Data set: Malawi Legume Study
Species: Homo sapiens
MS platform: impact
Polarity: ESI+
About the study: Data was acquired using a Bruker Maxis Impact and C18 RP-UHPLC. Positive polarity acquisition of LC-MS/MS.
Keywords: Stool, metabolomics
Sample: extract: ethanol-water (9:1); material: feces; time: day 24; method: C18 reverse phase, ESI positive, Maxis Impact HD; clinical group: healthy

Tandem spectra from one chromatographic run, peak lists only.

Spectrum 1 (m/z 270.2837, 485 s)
<mz_values>99.0841 112.1167 130.9753 148.0833 153.0857 198.0992 230.1435 242.8398 261.1271 270.2822</mz_values>
<intensity_values>373 466 653 504 821 373 1455 671 522 9999</intensity_values>

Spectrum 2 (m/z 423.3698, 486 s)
<mz_values>90.9785 95.0883 119.0872 159.1245 177.1734 203.1850 255.2165 257.2289 269.2358 423.3671</mz_values>
<intensity_values>1498 1850 1432 2202 1146 1123 1146 1123 2070 9999</intensity_values>

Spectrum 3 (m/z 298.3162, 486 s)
<mz_values>111.0457 139.1058 159.0573 182.9042 184.8984 194.0236 238.0227 238.0805 284.1263 298.3154</mz_values>
<intensity_values>562 479 479 521 709 875 500 833 666 9999</intensity_values>

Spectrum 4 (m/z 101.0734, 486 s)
<mz_values>83.0814 98.0085 101.0724</mz_values>
<intensity_values>511 909 9999</intensity_values>

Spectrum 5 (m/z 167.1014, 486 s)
<mz_values>82.0698 84.0467 85.0415 124.0901 125.0883 140.0909 149.0845 150.0708 151.0184 167.1039</mz_values>
<intensity_values>653 1325 381 9999 1107 563 472 1271 962 1760</intensity_values>

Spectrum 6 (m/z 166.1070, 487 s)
<mz_values>81.0439 107.0607 120.0825 122.0882 124.0896 125.0740 126.0703 148.0893 149.0764 151.0139</mz_values>
<intensity_values>462 620 418 346 9999 1227 375 375 447 447</intensity_values>

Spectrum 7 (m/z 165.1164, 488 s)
<mz_values>84.0442 107.0604 122.0757 124.0893 125.0909 148.0892 149.0780 165.1128</mz_values>
<intensity_values>590 526 484 9999 337 884 400 1937</intensity_values>

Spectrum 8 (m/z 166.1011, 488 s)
<mz_values>82.9471 84.9605 121.0798 124.0889 125.0885 148.0904 166.1001</mz_values>
<intensity_values>268 329 280 9999 1120 755 9013</intensity_values>

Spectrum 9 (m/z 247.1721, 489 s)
<mz_values>124.0681 124.0913 125.0935 166.0849 166.1144 188.0827 190.1030 210.2015 230.1477 247.1689</mz_values>
<intensity_values>1780 9999 1610 763 763 847 1074 876 791 2571</intensity_values>

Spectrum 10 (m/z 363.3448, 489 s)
<mz_values>90.9784 97.0649 108.9904 158.9616 182.8967 184.8974 317.1515 325.1856 361.1476 363.3450</mz_values>
<intensity_values>8305 2580 2419 3872 2258 2097 2178 2339 3628 9999</intensity_values>

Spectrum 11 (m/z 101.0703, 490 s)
<mz_values>83.0884 97.0116 101.0728</mz_values>
<intensity_values>1616 714 9999</intensity_values>

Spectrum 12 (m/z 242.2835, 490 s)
<mz_values>139.1135 184.0746 201.0749 215.1307</mz_values>
<intensity_values>9999 5999 6856 9428</intensity_values>

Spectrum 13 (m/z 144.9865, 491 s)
<mz_values>104.0449 121.9673 123.9666 131.9645 132.9504</mz_values>
<intensity_values>601 9999 505 937 577</intensity_values>

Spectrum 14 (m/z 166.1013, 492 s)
<mz_values>84.0466 107.0630 124.0900 125.0794 126.0794 141.0672 148.0881 149.0743 162.8526 166.1014</mz_values>
<intensity_values>385 671 8842 1218 261 236 485 385 385 9999</intensity_values>

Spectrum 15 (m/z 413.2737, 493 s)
<mz_values>166.0611 175.1548 216.9261 301.1444 365.0462 395.3405 397.3206 411.3052 411.3539 413.2732</mz_values>
<intensity_values>413 457 561 1194 472 516 487 561 487 9999</intensity_values>

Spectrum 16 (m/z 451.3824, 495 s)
<mz_values>80.9505 85.0648 107.9710 173.0277 215.0479 223.9539 247.9578 436.4237 449.3004 451.3819</mz_values>
<intensity_values>681 638 574 617 660 596 638 596 979 9999</intensity_values>

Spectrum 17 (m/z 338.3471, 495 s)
<mz_values>81.0633 83.0874 97.1043 111.0783 149.1313 156.1428 292.8164 321.3166 322.3305 338.3503</mz_values>
<intensity_values>437 683 615 478 451 656 451 970 724 9999</intensity_values>

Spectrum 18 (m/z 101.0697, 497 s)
<mz_values>83.0879 84.0476 84.0919 101.0720</mz_values>
<intensity_values>928 542 890 9999</intensity_values>

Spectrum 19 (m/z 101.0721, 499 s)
<mz_values>83.0622 83.0880 84.8783 89.0035 98.0083 101.0730</mz_values>
<intensity_values>658 526 373 702 702 9999</intensity_values>

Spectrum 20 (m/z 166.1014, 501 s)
<mz_values>81.0428 123.0970 124.0896 125.0736 125.0946 148.0926 149.0903 150.0778 151.0668 166.1008</mz_values>
<intensity_values>881 384 8998 395 658 901 597 688 314 9999</intensity_values>

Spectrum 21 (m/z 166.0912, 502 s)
<mz_values>84.0708 107.0623 124.0900 125.0505 125.0815 126.1070 133.9911 149.0906 150.0621 150.0897</mz_values>
<intensity_values>313 1253 9999 350 1050 387 387 442 939 387</intensity_values>

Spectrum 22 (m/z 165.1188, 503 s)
<mz_values>80.9538 83.0636 84.0451 107.0642 124.0629 124.0897 125.0753 147.0436 148.0909 165.1158</mz_values>
<intensity_values>561 603 353 499 499 9999 416 561 1330 6152</intensity_values>

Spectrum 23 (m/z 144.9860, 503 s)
<mz_values>85.0412 87.0206 104.0461 121.9684 122.9715 123.9689 131.9641 144.9856</mz_values>
<intensity_values>478 382 1797 9999 918 497 707 2639</intensity_values>

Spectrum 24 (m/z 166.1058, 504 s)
<mz_values>82.0490 83.0241 107.0613 121.0814 123.0965 124.0901 125.0822 126.0403 148.0900 149.0762</mz_values>
<intensity_values>319 447 561 255 472 9999 1772 255 1505 434</intensity_values>

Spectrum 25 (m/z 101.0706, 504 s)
<mz_values>83.0874 89.0151 101.0725</mz_values>
<intensity_values>1944 486 9999</intensity_values>

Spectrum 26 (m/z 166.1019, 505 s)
<mz_values>82.0289 84.0471 107.0623 120.0825 124.0904 125.0851 127.1098 148.0878 151.0922 166.1012</mz_values>
<intensity_values>156 282 366 270 4753 966 180 318 192 9999</intensity_values>

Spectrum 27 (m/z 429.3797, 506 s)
<mz_values>90.9801 158.9705 184.8919 226.9571 346.8018 374.4546 411.3633 427.2613 427.3123 429.3810</mz_values>
<intensity_values>3750 1634 1089 2468 1025 1315 1571 1153 6474 9999</intensity_values>

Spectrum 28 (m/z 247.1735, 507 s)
<mz_values>102.0919 124.0895 125.0924 151.9904 165.1186 187.1089 204.1530 206.1415 207.1519 247.1732</mz_values>
<intensity_values>625 9999 2246 508 527 488 644 644 508 3437</intensity_values>

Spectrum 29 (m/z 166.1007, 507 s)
<mz_values>83.0637 84.0470 120.0824 123.0977 124.0899 125.0908 139.0918 148.0878 150.1206 166.1021</mz_values>
<intensity_values>278 298 328 338 7553 974 229 745 268 9999</intensity_values>

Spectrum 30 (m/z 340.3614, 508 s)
<mz_values>85.1042 88.0746 190.0212 192.9007 225.0383 236.0612 293.0215 338.1189 338.3380 340.3643</mz_values>
<intensity_values>310 298 358 310 310 442 286 3376 537 9999</intensity_values>

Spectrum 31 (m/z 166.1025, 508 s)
<mz_values>84.0469 122.0903 124.0890 125.0741 125.0940 126.0598 133.9680 148.0903 149.0703 166.1006</mz_values>
<intensity_values>241 310 8647 436 241 298 241 1456 355 9999</intensity_values>

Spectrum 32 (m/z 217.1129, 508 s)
<mz_values>80.9508 82.9462 90.9776 124.0910 162.1034 163.0993 177.0763 198.1549 200.0639 217.1098</mz_values>
<intensity_values>1254 742 690 793 767 460 409 716 409 9999</intensity_values>

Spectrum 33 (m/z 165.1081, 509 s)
<mz_values>84.0249 84.0465 107.0597 122.0852 124.0878 125.0750 125.0924 148.0905 154.8674 159.9795</mz_values>
<intensity_values>331 836 1481 418 9999 923 435 819 453 314</intensity_values>

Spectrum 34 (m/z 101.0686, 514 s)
<mz_values>83.0858 101.0707</mz_values>
<intensity_values>213 9999</intensity_values>

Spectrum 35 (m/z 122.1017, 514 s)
<mz_values>82.0646 105.9519</mz_values>
<intensity_values>9999 5622</intensity_values>

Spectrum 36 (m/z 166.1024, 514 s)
<mz_values>84.0497 98.0572 107.0581 107.9670 121.0790 124.0870 125.0791 148.0849 164.1070</mz_values>
<intensity_values>525 300 514 342 289 9999 963 1477 439</intensity_values>

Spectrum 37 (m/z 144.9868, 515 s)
<mz_values>85.0405 104.0434 121.9660 123.9630 131.9622</mz_values>
<intensity_values>383 605 9999 314 1378</intensity_values>

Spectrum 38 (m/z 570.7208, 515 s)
<mz_values>117.0877 184.8904 186.1107 215.1454 233.0233 244.1685 273.1844 281.1465 568.5718 570.7148</mz_values>
<intensity_values>5277 2484 3166 6024 2856 3725 3416 2484 4284 9999</intensity_values>

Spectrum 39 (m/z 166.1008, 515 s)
<mz_values>83.0597 84.0473 123.0546 124.0450 124.0872 125.0727 125.0901 148.0905 151.0137 166.0980</mz_values>
<intensity_values>714 575 241 362 9413 510 473 862 269 9999</intensity_values>

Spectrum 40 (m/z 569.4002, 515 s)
<mz_values>81.0303 158.9672 215.1440 226.9550 247.8333 300.2935 369.9127 466.8140 566.0093 567.3954</mz_values>
<intensity_values>5240 5240 9999 8689 5240 4524 4643 5000 4524 4524</intensity_values>

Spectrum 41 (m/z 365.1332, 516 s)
<mz_values>90.9762 104.0082 132.0171 158.9604 184.8890 226.9569 281.1675 363.1994 363.2303 365.1373</mz_values>
<intensity_values>2788 1055 952 1496 1122 2993 1190 1327 1088 9999</intensity_values>

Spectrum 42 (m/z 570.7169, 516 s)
<mz_values>184.8891 186.1209 192.1491 226.9525 233.1812 244.1689 302.2123 447.2865 568.5750 570.7166</mz_values>
<intensity_values>893 893 763 828 698 876 763 698 1526 9999</intensity_values>

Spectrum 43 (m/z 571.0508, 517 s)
<mz_values>81.0314 117.0936 186.1239 228.8210 244.1691 273.1833 282.2815 568.5776 569.4164 571.0543</mz_values>
<intensity_values>1365 1081 2257 662 594 757 743 622 676 9999</intensity_values>

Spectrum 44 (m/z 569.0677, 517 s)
<mz_values>81.0312 117.0898 175.1354 186.1228 215.1411 244.1692 282.2919 283.2769 362.9276 565.5746</mz_values>
<intensity_values>5429 7929 2644 9999 5000 4785 3215 4143 2785 4357</intensity_values>

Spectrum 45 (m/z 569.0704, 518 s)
<mz_values>81.0300 117.0944 157.0025 167.0489 169.0384 186.1228 215.1445 233.1738 430.9145 566.5309</mz_values>
<intensity_values>6928 3012 2590 2469 3432 9999 6386 3374 3313 2529</intensity_values>

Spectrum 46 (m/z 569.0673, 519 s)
<mz_values>81.0320 117.0906 158.9667 175.1311 186.1254 200.9639 226.9478 233.1698 273.1877 300.2917</mz_values>
<intensity_values>5781 9999 3071 6747 7709 2832 3432 2710 6025 2890</intensity_values>

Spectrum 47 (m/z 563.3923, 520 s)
<mz_values>81.0312 90.9770 117.0930 215.1477 226.9495 273.1904 560.3820 560.5117 561.3228 561.4012</mz_values>
<intensity_values>1864 2336 1654 1864 2179 3203 2651 1601 9999 1732</intensity_values>

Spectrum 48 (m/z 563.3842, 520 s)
<mz_values>81.0310 117.0919 186.1262 215.1467 226.9511 233.1709 310.3166 515.3232 560.3740 561.3237</mz_values>
<intensity_values>1755 4106 1817 2883 1943 1535 3386 2069 2602 9999</intensity_values>

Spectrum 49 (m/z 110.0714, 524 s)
<mz_values>88.0054 88.1076 92.0531 94.0653 97.0063 106.0127 110.0731</mz_values>
<intensity_values>816 1050 1078 875 875 1516 9999</intensity_values>

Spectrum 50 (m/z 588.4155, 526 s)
<mz_values>81.0310 117.0926 175.1367 184.8853 186.1242 215.1467 247.8287 273.1843 286.8781 302.7092</mz_values>
<intensity_values>6966 9999 4016 4262 7951 7624 8850 3853 4425 4180</intensity_values>

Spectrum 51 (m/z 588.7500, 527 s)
<mz_values>115.0781 117.0888 184.8874 186.1230 215.1482 216.1485 216.9220 247.8295 364.7964 583.4146</mz_values>
<intensity_values>7547 9999 8731 9277 5365 4273 5818 9546 3637 3728</intensity_values>

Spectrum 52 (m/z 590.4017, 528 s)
<mz_values>117.0901 175.1348 184.8875 186.1259 233.1707 302.2071 587.5501 588.4645 588.5543 590.4017</mz_values>
<intensity_values>753 431 472 1662 500 621 9999 477 4492 6397</intensity_values>

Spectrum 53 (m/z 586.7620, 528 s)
<mz_values>81.0334 117.0915 157.1397 175.1322 305.8708 521.1493 524.3512 583.3913 584.4053 584.8651</mz_values>
<intensity_values>5898 9145 3845 9999 9569 4443 4528 3674 3930 3759</intensity_values>

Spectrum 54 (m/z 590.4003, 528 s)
<mz_values>81.0290 117.0921 184.8893 186.1245 215.1453 273.1892 587.5482 588.3900 588.5532 590.4033</mz_values>
<intensity_values>1111 1212 563 774 865 649 9597 563 4981 9999</intensity_values>

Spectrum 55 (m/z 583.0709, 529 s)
<mz_values>117.0908 175.1335 176.1352 184.8742 185.8862 186.1262 195.9750 215.1483 273.7104 331.9491</mz_values>
<intensity_values>7025 5742 4652 5942 4752 9999 4849 6136 5147 4652</intensity_values>

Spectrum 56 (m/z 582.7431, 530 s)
<mz_values>81.0331 87.0449 117.0889 175.1339 184.8845 215.1458 244.1644 258.1630 278.2183 429.2818</mz_values>
<intensity_values>5916 6018 9999 5203 4283 5203 5916 4487 3978 4283</intensity_values>

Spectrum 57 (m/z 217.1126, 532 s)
<mz_values>80.9495 90.9776 132.9695 135.0789 145.0905 148.9322 161.0725 161.1131 199.0783 202.0440</mz_values>
<intensity_values>3629 9999 3629 2478 1859 3541 2124 1947 2124 1771</intensity_values>

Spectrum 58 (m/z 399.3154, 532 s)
<mz_values>108.9913 126.0266 148.9924 158.9603 184.8893 190.8996 195.0956 226.9640 285.8159 365.3321</mz_values>
<intensity_values>2574 2574 3269 2673 9999 4059 3070 2673 2574 3465</intensity_values>

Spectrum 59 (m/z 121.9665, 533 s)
<mz_values>92.0594 111.9775 121.9654</mz_values>
<intensity_values>2637 3518 9999</intensity_values>

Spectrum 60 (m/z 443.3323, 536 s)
<mz_values>107.9674 173.9871 184.8903 233.0352 259.0015 262.1739 299.0368 399.2321 441.2265 443.3353</mz_values>
<intensity_values>915 915 915 948 915 948 1111 1863 1666 9999</intensity_values>
